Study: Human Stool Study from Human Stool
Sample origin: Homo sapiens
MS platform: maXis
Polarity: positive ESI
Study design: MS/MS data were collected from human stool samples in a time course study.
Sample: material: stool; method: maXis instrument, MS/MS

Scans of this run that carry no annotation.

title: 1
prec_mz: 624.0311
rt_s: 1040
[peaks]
125.990;2
329.955;2
331.953;2
393.968;3
455.988;3
475.994;3
477.991;7
540.005;16
541.009;2
558.018;5
622.029;100
622.121;3
624.034;3

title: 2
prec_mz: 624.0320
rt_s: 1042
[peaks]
331.954;2
393.970;3
395.965;2
413.975;4
475.992;5
477.988;6
540.006;12
558.016;5
622.030;100
624.032;3

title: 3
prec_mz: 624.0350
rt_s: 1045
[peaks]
289.945;2
393.971;5
415.972;4
455.987;4
475.997;4
477.990;8
540.005;16
541.006;4
558.019;7
622.029;100
624.039;3

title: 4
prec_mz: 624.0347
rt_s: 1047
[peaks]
351.959;3
393.967;5
413.978;4
415.974;2
455.987;4
475.995;3
477.988;5
540.006;15
541.014;2
558.018;5
622.029;100
624.034;2

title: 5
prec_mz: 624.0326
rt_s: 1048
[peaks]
331.953;3
393.970;4
413.978;4
455.983;4
475.993;5
477.986;7
540.004;14
558.014;5
622.029;100
624.036;4

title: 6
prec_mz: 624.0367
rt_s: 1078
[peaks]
331.951;3
333.950;3
351.958;3
393.974;5
415.975;3
455.987;4
475.994;3
477.990;6
540.006;15
541.008;5
558.011;5
622.028;100
622.131;2
624.033;3

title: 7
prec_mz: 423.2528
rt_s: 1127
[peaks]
116.979;32
139.999;22
143.003;28
145.014;32
153.021;50
156.980;34
158.994;100
159.029;27
160.990;22
167.034;28
169.018;24
170.994;67
171.047;27
173.010;69
174.991;94
175.993;30
176.022;27
176.987;30
181.050;39
183.045;25
185.010;69
187.024;51
189.007;99
191.007;31
195.068;22
199.000;33
199.025;45
201.021;28
203.020;49
213.044;44
225.098;22
283.109;22
341.199;40
359.210;46
377.214;46
379.220;22

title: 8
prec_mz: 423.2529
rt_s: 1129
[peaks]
116.985;36
131.000;31
142.998;31
145.013;23
150.985;23
151.005;26
152.995;32
153.023;30
155.036;26
158.975;23
158.996;50
160.993;42
165.021;25
167.037;36
169.033;26
170.995;62
172.989;33
173.009;69
174.991;100
176.986;59
181.052;52
184.983;30
185.009;65
189.007;74
193.024;25
195.068;38
199.027;37
201.027;29
203.019;23
213.038;28
227.061;27
339.168;24
341.204;38
359.205;52
361.205;26
395.231;26

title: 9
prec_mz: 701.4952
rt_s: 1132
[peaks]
69.954;8
137.130;6
183.043;7
184.076;12
190.121;7
194.995;12
273.217;9
280.276;7
305.246;7
321.236;7
322.246;11
326.370;7
327.226;100
328.228;20
329.163;6
329.225;7
329.252;7
330.251;7
335.139;6
343.208;7
351.247;12
371.161;9
371.253;12
372.217;9
372.275;7
373.231;86
374.174;7
374.238;39
375.145;9
376.259;7
380.237;7
459.414;7
512.197;6
571.046;7
615.025;7
699.273;7

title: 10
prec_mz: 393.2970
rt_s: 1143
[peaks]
116.988;6
120.907;7
131.003;9
134.101;7
141.024;6
149.023;100
151.032;9
156.980;6
158.994;7
167.032;8
170.992;11
173.010;8
174.992;22
177.004;11
181.049;14
184.986;12
185.005;9
187.029;10
189.005;10
195.068;7
201.009;6
205.036;6
221.152;6
227.056;6
231.054;6
234.064;6
257.109;6
269.096;6
293.112;6
300.123;6
331.175;6
347.215;6
347.244;6
349.178;7
367.193;6
391.208;6

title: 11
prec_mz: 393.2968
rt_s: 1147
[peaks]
116.971;21
116.987;13
128.984;9
131.002;13
139.999;10
140.982;17
141.015;11
145.012;10
149.022;100
153.024;14
156.978;15
157.012;12
157.939;7
158.995;15
167.011;8
170.994;24
173.011;27
174.988;26
181.052;15
184.985;26
185.008;12
187.024;11
189.005;22
198.997;19
199.025;9
203.016;11
209.083;12
213.042;17
221.889;7
235.895;11
243.090;13
269.099;9
273.094;11
313.167;21
346.180;8
367.198;10

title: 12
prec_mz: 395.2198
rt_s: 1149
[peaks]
98.974;24
115.965;27
116.974;34
131.000;43
143.000;40
145.012;37
147.009;27
153.021;27
155.033;21
156.980;31
157.014;25
158.993;93
160.989;42
167.035;33
169.029;21
170.995;70
173.008;70
174.990;100
177.001;37
181.051;40
183.039;23
184.989;41
185.010;82
186.978;29
187.003;38
187.024;32
189.005;60
191.003;24
199.000;38
199.025;31
201.021;21
209.081;35
313.165;36
315.162;26
331.175;32
349.184;27

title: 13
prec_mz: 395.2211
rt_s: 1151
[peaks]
116.974;30
126.968;31
131.000;41
140.003;28
140.994;24
143.000;24
145.015;26
152.994;26
155.034;33
156.980;23
157.017;36
158.995;83
160.990;24
162.988;22
167.037;41
169.037;22
170.993;83
173.009;76
174.990;100
176.988;39
177.003;40
179.000;27
184.984;69
185.011;50
186.981;28
187.002;27
187.022;49
189.005;64
191.004;28
195.066;29
199.002;24
199.025;47
201.023;22
203.020;31
313.166;52
331.175;59

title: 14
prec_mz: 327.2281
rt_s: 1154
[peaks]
115.964;14
140.995;10
157.098;11
164.827;10
170.996;16
175.833;10
181.080;14
192.872;18
193.872;16
194.868;10
202.868;10
210.884;14
212.882;20
215.887;24
217.885;21
220.871;22
222.905;15
228.892;22
230.861;20
232.856;14
233.899;20
235.896;21
237.890;12
240.877;11
243.109;11
243.880;22
245.874;10
251.906;14
252.916;10
255.906;10
258.887;10
261.891;12
263.894;21
285.279;16
325.329;10
327.227;100

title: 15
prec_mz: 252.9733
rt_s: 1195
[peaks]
91.054;10
97.992;19
98.987;11
105.974;13
112.957;9
113.963;10
115.960;100
116.962;11
117.879;11
117.961;35
117.998;11
119.956;24
126.949;11
131.934;10
133.972;25
134.971;18
144.993;10
152.946;10
155.976;9
167.916;18
168.926;10
170.954;10
172.861;18
173.870;10
177.850;12
189.150;9
190.870;14
191.866;11
191.924;12
206.979;13
208.887;25
209.893;9
223.850;11
226.050;10
235.068;11
239.081;10

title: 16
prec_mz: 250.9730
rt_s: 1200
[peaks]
97.994;11
105.129;4
113.963;12
114.960;5
115.960;100
117.959;4
132.904;4
132.963;5
133.971;33
135.971;4
135.999;4
140.920;7
143.957;5
150.078;6
150.944;6
151.151;5
152.949;7
153.889;6
158.920;5
163.953;4
165.032;4
170.960;5
178.920;5
182.912;6
185.925;9
186.893;6
186.925;5
193.973;5
198.877;4
203.880;6
203.937;5
211.893;7
217.106;4
226.954;7
230.897;5
241.917;6
